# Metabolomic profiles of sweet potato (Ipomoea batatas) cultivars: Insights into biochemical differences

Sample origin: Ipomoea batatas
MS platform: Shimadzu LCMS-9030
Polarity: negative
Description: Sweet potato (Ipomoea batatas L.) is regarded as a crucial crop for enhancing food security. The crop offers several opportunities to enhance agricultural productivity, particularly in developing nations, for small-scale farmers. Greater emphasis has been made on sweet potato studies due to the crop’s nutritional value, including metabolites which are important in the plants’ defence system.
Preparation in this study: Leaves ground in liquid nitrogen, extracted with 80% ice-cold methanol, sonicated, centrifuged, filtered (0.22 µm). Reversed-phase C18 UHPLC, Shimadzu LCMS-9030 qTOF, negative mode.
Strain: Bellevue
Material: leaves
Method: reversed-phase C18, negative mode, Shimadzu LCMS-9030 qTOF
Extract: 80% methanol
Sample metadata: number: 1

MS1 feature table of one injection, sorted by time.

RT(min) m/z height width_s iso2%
8.09 421.4753 1.5e3 4 -
8.10 421.8338 1.6e3 1 -
8.10 445.7296 1.2e3 2 -
8.10 421.7814 9.9e2 2 -
8.11 447.1304 1.5e3 3 -
8.11 542.1353 1.1e3 8 -
8.11 422.7608 1.1e3 11 -
8.11 422.9868 8.4e2 12 -
8.11 280.1722 2.4e3 4 -
8.11 541.1400 1.1e3 14 -
8.11 447.1488 2.7e3 2 -
8.11 422.1818 2.0e3 2 -
8.11 421.9682 1.2e3 3 -
8.11 462.2728 1.1e3 7 -
8.12 504.1596 1.5e3 9 -
8.12 421.8995 1.4e3 3 -
8.12 421.8789 1.2e3 2 -
8.12 184.9832 8.6e2 4 -
8.12 959.4680 8.4e2 14 -
8.12 303.2004 1.6e3 8 -
8.12 421.4987 1.1e3 3 -
8.12 422.5885 9.3e2 14 -
8.12 422.5356 1.2e3 12 -
8.12 422.8228 8.7e2 12 -
8.13 540.1367 2.7e3 10 -
8.13 421.5690 1.2e3 2 -
8.13 448.1431 2.5e3 1 -
8.13 421.7895 1.3e3 2 -
8.13 449.3503 1.1e3 5 -
8.14 421.8067 1.1e3 2 -
8.14 421.9286 8.6e2 2 -
8.14 421.7696 1.1e3 2 -
8.15 422.7057 1.2e3 11 -
8.15 421.1648 9.5e2 2 -
8.15 423.0195 9.2e2 10 -
8.15 593.2692 2.0e3 7 -
8.15 447.1706 1.9e3 2 -
8.15 422.7323 1.7e3 8 -
8.15 421.6675 1.6e3 3 -
8.15 866.4672 1.4e3 10 -
8.15 613.2449 1.2e3 9 -
8.15 507.2098 8.6e2 10 -
8.15 447.8936 2.9e3 3 -
8.16 421.9895 1.6e3 4 -
8.16 422.5629 1.3e3 17 -
8.16 447.6525 1.2e3 5 -
8.16 421.5386 1.1e3 3 -
8.16 421.9411 1.1e3 3 -
8.17 691.1882 9.8e2 4 -
8.17 421.5861 1.7e3 2 -
8.17 519.1680 1.2e3 9 -
8.17 865.4635 2.8e3 10 -
8.17 447.1559 2.0e3 1 -
8.17 422.0132 1.1e3 1 -
8.18 447.8241 1.7e3 3 -
8.18 280.1695 1.4e3 3 -
8.18 519.2145 1.8e3 12 -
8.18 421.8517 1.8e3 4 -
8.18 421.7469 1.5e3 3 -
8.18 422.6808 1.1e3 9 -
8.18 449.5973 1.1e3 2 -
8.18 422.9534 8.6e2 7 -
8.18 448.3646 1.6e3 3 -
8.18 421.6716 1.6e3 2 -
8.18 422.6588 1.0e3 8 -
8.19 421.6123 1.8e3 2 -
8.19 421.6938 2.9e3 2 -
8.19 422.3845 2.1e3 2 -
8.19 653.3033 2.0e3 9 -
8.19 422.5629 1.3e3 17 -
8.19 421.6405 9.6e2 3 -
8.20 404.2898 2.7e3 7 -
8.20 447.2021 1.7e3 1 -
8.20 421.8314 1.3e3 3 -
8.20 422.6324 1.3e3 8 -
8.20 448.1316 1.1e3 3 -
8.20 421.9949 1.2e3 2 -
8.20 422.4606 1.1e3 22 -
8.21 421.8068 1.5e3 3 -
8.21 448.0863 9.5e2 2 -
8.21 422.0100 8.8e2 1 -
8.21 447.8700 1.4e3 3 -
8.21 448.0205 9.4e2 4 -
8.21 447.5908 1.8e3 3 -
8.21 447.8998 1.5e3 4 -
8.21 421.7580 1.3e3 1 -
8.21 422.7936 8.9e2 13 -
8.22 659.2598 2.1e3 21 -
8.22 421.4654 1.5e3 2 -
8.22 421.4308 1.2e3 2 -
8.23 422.6083 1.2e3 19 -
8.23 422.3623 3.5e3 2 -
8.23 421.6597 1.3e3 1 -
8.23 422.0613 9.4e2 2 -
8.23 422.1074 8.7e2 6 -
8.23 421.6250 8.4e2 2 -
8.24 421.4564 1.7e3 2 -
8.24 422.3863 1.5e3 5 -
8.24 447.6189 1.4e3 3 -
8.24 575.1717 8.9e2 12 -
8.24 447.8879 1.6e3 2 -
8.25 448.0593 1.8e3 1 -
8.25 479.1961 1.2e3 10 -
8.25 422.5111 1.0e3 8 -
8.25 557.2122 1.7e3 13 -
8.25 421.4437 1.2e3 2 -
8.25 421.5640 1.6e3 1 -
8.26 447.9819 1.2e3 2 -
8.26 447.7923 8.7e2 1 -
8.26 506.2144 8.4e2 17 -
8.27 739.5134 1.4e3 25 -
8.27 448.1015 1.3e3 3 -
8.27 422.0149 9.1e2 2 -
8.27 447.7436 1.6e3 2 -
8.27 423.3490 1.1e3 3 -
8.27 541.1958 8.7e2 10 -
8.28 423.4929 1.1e3 2 -
8.28 507.2108 8.4e2 10 -
8.28 447.4538 1.1e3 2 -
8.28 421.8779 1.0e3 2 -
8.28 421.7138 8.9e2 2 -
8.29 421.7868 1.1e3 2 -
8.29 447.7160 1.1e3 2 -
8.29 447.6538 1.9e3 1 -
8.29 447.9083 1.4e3 1 -
8.29 421.4629 1.2e3 2 -
8.29 447.7598 1.4e3 3 -
8.29 423.4756 1.0e3 2 -
8.30 637.2680 1.2e3 5 -
8.30 423.5413 1.0e3 2 -
8.31 423.4995 1.2e3 1 -
8.31 867.4801 3.0e3 7 -
8.31 447.3521 1.3e3 3 -
8.31 421.6682 1.1e3 2 -
8.31 738.5101 2.6e3 35 -
8.31 447.6993 1.2e3 2 -
8.31 421.5602 1.1e3 1 -
8.31 447.9544 8.6e2 3 -
8.32 423.2039 1.2e3 1 -
8.32 424.0291 1.2e3 2 -
8.32 422.1794 1.1e3 2 -
8.32 894.4984 1.8e3 7 -
8.32 868.4838 1.4e3 5 -
8.32 447.4844 1.0e3 2 -
8.32 423.1215 9.8e2 3 -
8.33 421.4543 1.3e3 3 -
8.33 421.8994 1.1e3 2 -
8.33 425.5121 1.0e3 2 -
8.33 421.6410 9.2e2 2 -
8.33 845.4977 3.6e3 6 -
8.33 705.4518 2.1e3 38 -
8.33 430.3068 9.2e2 4 -
8.33 423.9594 1.0e3 3 -
8.34 423.7625 2.9e3 8 -
8.34 424.1586 1.3e3 2 -
8.35 447.3904 3.6e3 3 -
8.35 423.8313 3.0e3 2 -
8.35 429.3020 2.6e3 6 -
8.35 424.8125 1.6e3 8 -
8.35 422.3579 1.5e3 3 -
8.35 425.1994 1.1e3 14 -
8.35 424.8945 1.1e3 7 -
8.35 447.4542 8.6e2 2 -
8.35 423.5826 2.6e3 5 -
8.35 424.0468 1.5e3 1 -
8.35 542.1517 1.5e3 7 -
8.35 563.1708 1.4e3 11 -
8.35 421.4817 1.2e3 2 -
8.35 506.1757 9.5e2 12 -
8.35 423.9928 2.1e3 7 -
8.35 564.1788 1.4e3 18 -
8.35 578.1891 1.0e3 6 -
8.35 425.5658 9.2e2 13 -
8.35 687.4948 8.9e2 5 -
8.36 424.3590 2.4e3 9 -
8.36 424.7803 1.8e3 12 -
8.36 424.1940 1.7e3 10 -
8.36 425.1702 1.3e3 8 -
8.36 426.2608 3.4e3 12 -
8.36 423.8753 2.5e3 2 -
8.36 424.6078 1.8e3 9 -
8.37 424.7521 1.9e3 9 -
8.37 577.1863 1.9e3 21 -
8.37 425.0388 1.2e3 11 -
8.37 525.1797 2.4e3 13 -
8.37 424.6518 1.9e3 14 -
8.37 424.6778 1.8e3 13 -
8.37 424.5298 1.8e3 10 -
8.37 256.1801 1.4e3 2 -
8.37 423.4598 1.3e3 11 -
8.37 447.3607 1.3e3 2 -
8.38 423.5490 3.3e3 4 -
8.38 424.4790 1.9e3 19 -
8.38 424.5049 1.8e3 12 -
8.38 424.9735 1.3e3 11 -
8.38 424.7246 2.0e3 9 -
8.38 424.1392 1.5e3 8 -
8.38 424.2146 1.8e3 5 -
8.38 423.7896 1.7e3 6 -
8.38 424.0468 1.7e3 3 -
8.38 421.5204 1.3e3 3 -
8.39 423.6575 2.2e3 7 -
8.39 424.0186 2.0e3 8 -
8.39 424.5814 1.9e3 13 -
8.39 279.1654 1.1e3 2 -
8.39 521.2302 3.2e3 10 -
8.39 423.9191 2.2e3 5 -
8.39 256.2368 1.3e3 11 -
8.39 279.1722 1.2e3 3 -
8.39 423.7375 3.1e3 7 -
8.39 423.8325 2.6e3 3 -
8.39 423.8084 1.7e3 8 -
8.39 424.4305 1.4e3 8 -
8.39 937.4841 1.1e3 10 -
8.40 423.6333 2.5e3 3 -
8.40 423.8721 2.3e3 3 -
8.40 425.6207 1.1e3 8 -
8.40 425.5399 1.0e3 10 -
8.40 424.6997 2.1e3 9 -
8.40 423.4900 2.0e3 6 -
8.40 521.1715 1.3e3 2 -
8.40 447.3597 1.2e3 6 -
8.40 424.9440 1.1e3 11 -
8.40 706.4553 9.6e2 39 -
8.40 424.0651 2.6e3 3 -
8.40 424.8425 1.3e3 12 -
8.40 425.5924 1.2e3 11 -
8.41 423.5181 2.2e3 1 -
8.41 424.5541 1.9e3 12 -
8.41 549.1950 9.8e2 3 -
8.41 522.2332 9.5e2 11 -
8.41 421.3527 2.2e3 2 -
8.41 424.6275 1.8e3 13 -
8.42 424.4088 2.3e3 10 -
8.42 424.1667 2.0e3 7 -
8.42 543.2117 1.9e3 21 -
8.42 423.9596 9.7e2 3 -
8.43 423.6109 1.9e3 7 -
8.44 423.8992 1.9e3 9 -
8.44 423.1484 8.6e2 2 -
8.44 423.8317 2.3e3 2 -
8.45 423.5541 1.7e3 5 -
8.45 423.4298 1.1e3 3 -
8.46 423.2090 1.3e3 2 -
8.46 327.2910 1.9e3 6 -
8.46 493.2461 1.4e3 10 -
8.46 256.1777 1.3e3 2 -
8.46 425.6484 1.1e3 10 -
8.47 423.9589 1.1e3 10 -
8.48 409.3118 1.7e3 5 -
8.48 389.2707 8.6e2 5 -
8.48 100.9332 1.9e3 15 -
8.48 741.5735 1.5e3 11 -
8.49 423.2018 1.3e3 1 -
8.49 458.3761 9.5e2 6 -
8.49 423.6419 1.4e3 5 -
8.49 779.5485 1.0e3 13 -
8.50 549.4018 8.5e2 7 -
8.50 341.2701 1.4e3 4 -
8.51 423.9440 1.3e3 1 -
8.51 423.7159 1.3e3 1 -
8.51 424.1073 9.2e2 1 -
8.52 424.1931 1.6e3 3 -
8.52 424.3491 1.5e3 3 -
8.52 423.5340 1.3e3 3 -
8.52 321.2112 1.2e3 7 -
8.52 583.3173 1.0e3 4 -
8.53 423.8965 2.3e3 1 -
8.53 424.1568 1.2e3 4 -
8.53 437.2678 1.1e3 7 -
8.53 423.5208 1.1e3 3 -
8.54 740.5706 2.9e3 14 -
8.54 423.6553 8.5e2 1 -
8.54 423.4714 1.3e3 1 -
8.54 424.0772 1.1e3 1 -
8.55 423.6866 1.9e3 2 -
8.55 423.1765 1.8e3 2 -
8.55 937.4841 9.2e2 7 -
8.55 985.6132 9.0e2 20 -
8.55 424.0273 8.8e2 1 -
8.56 424.3986 1.7e3 5 -
8.56 423.5759 1.4e3 3 -
8.56 423.9433 1.1e3 1 -
8.56 483.2090 1.1e3 21 -
8.56 560.2313 1.2e3 16 -
8.56 423.7455 1.2e3 2 -
8.56 508.2295 1.1e3 26 -
8.57 423.8220 2.2e3 1 -
8.57 627.2155 1.8e3 18 -
8.57 423.4823 1.6e3 2 -
8.58 650.4603 2.0e3 4 -
8.58 412.1931 2.0e3 7 -
8.58 425.6893 9.9e2 2 -
8.58 423.1657 1.2e3 4 -
8.58 695.2035 9.0e2 14 -
8.58 431.1963 1.4e3 7 -
8.59 402.1642 2.0e3 5 -
8.59 423.6948 1.6e3 1 -
8.59 424.1911 1.3e3 1 -
8.59 651.4597 1.3e3 4 -
8.59 470.1987 1.2e3 9 -
8.59 424.8143 9.3e2 8 -
8.59 481.2114 2.7e3 22 -
8.59 423.5825 1.4e3 3 -
8.59 506.1755 8.3e2 8 -
8.60 423.8053 1.8e3 2 -
8.60 423.7245 1.4e3 3 -
8.60 423.5334 1.2e3 4 -
8.60 423.6535 1.1e3 1 -
8.61 423.8456 2.7e3 2 -
8.61 423.6901 2.4e3 1 -
8.61 424.1972 1.1e3 3 -
8.61 281.1835 2.0e3 1 -
8.61 457.3329 1.6e3 6 -
8.61 423.9320 1.2e3 3 -
8.61 424.1704 8.6e2 2 -
8.62 423.4770 2.5e3 2 -
8.62 423.8447 1.3e3 3 -
8.62 423.8969 1.2e3 1 -
8.62 424.0323 8.9e2 6 -
8.62 449.3680 8.8e2 22 -
8.63 449.7831 1.1e3 2 -
8.63 424.0949 1.4e3 2 -
8.63 449.8308 1.2e3 1 -
8.63 423.6049 1.2e3 3 -
8.64 423.8226 1.0e3 2 -
8.64 450.3821 1.8e3 2 -
8.64 423.4497 9.2e2 2 -
8.64 617.1845 8.6e2 10 -
8.65 896.5144 1.7e3 7 -
8.65 423.4734 1.5e3 3 -
8.65 450.7098 9.8e2 7 -
8.65 423.5115 1.4e3 2 -
8.65 423.7727 1.3e3 2 -
8.65 449.4757 9.5e2 3 -
8.65 423.9154 9.4e2 3 -
8.65 423.6822 1.5e3 1 -
8.65 875.5302 9.3e2 4 -
8.66 895.5110 3.5e3 8 -
8.66 423.6094 1.2e3 2 -
8.66 423.9572 9.8e2 2 -
8.66 424.3485 1.3e3 6 -
8.66 653.2308 1.1e3 13 -
8.66 403.2863 1.1e3 6 -
8.66 450.0701 1.0e3 2 -
8.66 450.6639 9.4e2 3 -
8.67 450.7364 9.6e2 10 -
8.67 449.9305 1.2e3 2 -
8.67 450.5587 9.8e2 8 -
8.67 519.2618 8.5e2 9 -
8.67 551.1957 1.2e3 12 -
8.67 423.4982 1.1e3 3 -
8.67 586.2470 9.0e2 10 -
8.68 874.5294 2.7e3 9 -
8.68 449.7770 1.0e3 2 -
8.68 603.2024 1.0e3 8 -
8.68 899.5444 1.4e3 6 -
8.68 450.1211 1.3e3 3 -
8.68 449.5011 2.1e3 1 -
8.68 452.2766 1.8e3 11 -
8.68 449.5970 1.4e3 1 -
8.68 424.4091 1.2e3 2 -
8.68 450.5316 1.0e3 9 -
8.68 449.6831 8.4e2 2 -
8.69 423.5180 1.4e3 6 -
8.69 423.7507 1.3e3 2 -
8.69 450.6377 9.6e2 6 -
8.69 423.8937 8.8e2 1 -
8.69 450.4178 2.8e3 5 -
8.69 585.2440 2.6e3 21 -
8.69 281.2491 2.2e3 11 -
8.69 550.1968 1.4e3 7 -
8.69 569.2270 1.1e3 13 -
8.69 509.2262 8.6e2 11 -
8.69 921.5263 1.9e3 7 -
8.69 449.8078 9.0e2 2 -
8.70 450.3735 1.8e3 2 -
8.70 423.4769 1.3e3 3 -
8.70 449.6659 1.0e3 3 -
8.70 449.8546 9.2e2 2 -
8.70 449.9022 8.5e2 3 -
8.70 450.6093 8.4e2 11 -
8.70 507.2266 1.8e3 13 -
8.70 450.7854 1.4e3 4 -
8.70 450.8128 8.8e2 8 -
8.71 449.9520 1.9e3 2 -
8.71 547.2451 1.4e3 11 -
8.71 449.7899 1.0e3 2 -
8.72 449.7348 9.8e2 2 -
8.72 964.3952 2.4e3 10 -
8.72 449.7425 1.0e3 3 -
8.72 424.3507 9.9e2 2 -
8.73 450.7594 9.5e2 9 -
8.73 966.3932 2.1e3 10 -
8.73 450.3846 1.4e3 1 -
8.73 423.5996 1.3e3 2 -
8.74 962.3970 1.9e3 11 -
8.74 281.1611 1.2e3 1 -
8.74 423.7706 1.0e3 3 -
8.74 450.0249 1.4e3 1 -
